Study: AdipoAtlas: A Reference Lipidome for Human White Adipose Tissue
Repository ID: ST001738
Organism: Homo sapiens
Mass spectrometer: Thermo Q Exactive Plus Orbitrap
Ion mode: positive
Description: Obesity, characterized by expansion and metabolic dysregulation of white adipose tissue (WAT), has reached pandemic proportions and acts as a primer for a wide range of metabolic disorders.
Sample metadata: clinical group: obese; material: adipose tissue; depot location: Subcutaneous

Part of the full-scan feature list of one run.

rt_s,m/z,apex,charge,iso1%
622,214.084,1.1e6,-,-
623,226.951,1.8e6,-,-
623,141.000,3.5e6,-,-
623,549.409,2.6e6,1,45
623,105.954,6.9e5,-,-
624,100.076,5.8e6,-,-
624,568.423,8.3e5,-,-
625,220.935,8.7e5,-,-
625,700.484,1.1e6,2,79
626,226.951,2.0e6,-,-
626,565.404,8.5e5,1,50
627,118.065,2.2e6,-,-
628,141.000,3.8e6,-,-
628,214.084,1.1e6,-,-
629,164.921,7.6e5,-,-
630,146.980,4.9e6,-,-
631,100.076,5.7e6,-,-
631,125.986,1.2e6,-,-
631,220.935,1.0e6,-,-
632,678.471,8.5e5,2,69
634,164.013,7.6e5,-,-
634,393.297,2.3e6,1,25
634,118.065,2.2e6,-,-
634,401.341,1.1e6,1,29
634,388.342,1.0e6,-,-
634,121.966,7.3e5,-,-
635,102.092,3.0e6,-,-
636,214.085,1.2e6,-,-
636,214.085,9.8e5,-,-
637,656.458,6.3e5,1,32
637,456.368,7.0e5,-,-
638,214.095,1.0e6,-,-
639,102.092,3.3e6,-,-
639,374.282,1.1e6,1,21
639,319.300,6.1e5,1,26
639,337.329,3.9e6,1,11
639,358.308,2.8e6,1,27
639,220.935,9.7e5,-,-
640,118.065,2.3e6,-,-
641,114.092,1.3e6,-,-
641,403.357,7.4e5,1,30
645,199.189,1.7e6,1,8
646,325.310,9.4e5,1,20
646,159.030,7.8e5,-,-
647,220.935,9.6e5,-,-
647,214.084,9.4e5,-,-
647,342.337,8.7e5,1,26
649,118.065,2.2e6,-,-
650,423.347,1.1e6,1,25
650,100.076,5.7e6,-,-
651,214.085,1.1e6,-,-
651,348.347,8.9e5,1,23
653,102.092,3.2e6,-,-
654,125.986,1.2e6,-,-
655,658.449,5.9e5,3,91
655,603.427,5.7e5,2,63
655,220.935,1.0e6,-,-
655,338.342,6.5e5,1,26
656,102.092,3.0e6,-,-
656,146.980,4.9e6,-,-
656,114.092,1.3e6,-,-
656,164.013,8.5e5,-,-
659,643.774,7.6e5,3,106
660,141.000,3.8e6,-,-
660,118.065,2.2e6,-,-
660,214.084,1.1e6,-,-
661,214.085,1.0e6,-,-
661,164.921,8.8e5,-,-
662,581.413,7.6e5,2,74
662,629.767,6.3e5,-,-
663,214.095,9.5e5,-,-
663,629.099,1.0e6,3,96
664,199.189,1.7e6,-,-
664,527.403,5.9e5,1,21
666,100.076,6.0e6,-,-
667,220.935,1.0e6,-,-
669,614.423,1.1e6,3,113
670,100.076,5.8e6,-,-
670,559.400,9.2e5,2,66
670,463.378,1.5e6,1,31
671,599.748,1.1e6,3,108
671,164.013,7.7e5,-,-
673,312.326,6.4e5,1,29
673,118.065,2.1e6,-,-
673,214.084,1.0e6,-,-
674,171.149,6.9e5,-,-
675,226.951,2.4e6,-,-
675,585.741,6.2e5,-,-
675,114.092,1.3e6,-,-
676,164.013,8.8e5,-,-
676,102.092,3.7e6,-,-
676,214.095,1.1e6,-,-
676,585.072,1.1e6,3,88
676,324.326,9.4e5,1,23
676,868.591,6.5e5,-,-
677,141.000,3.8e6,-,-
677,214.085,1.1e6,-,-
678,869.093,6.3e5,1,28
678,149.023,1.6e6,-,-
678,537.387,1.0e6,2,58
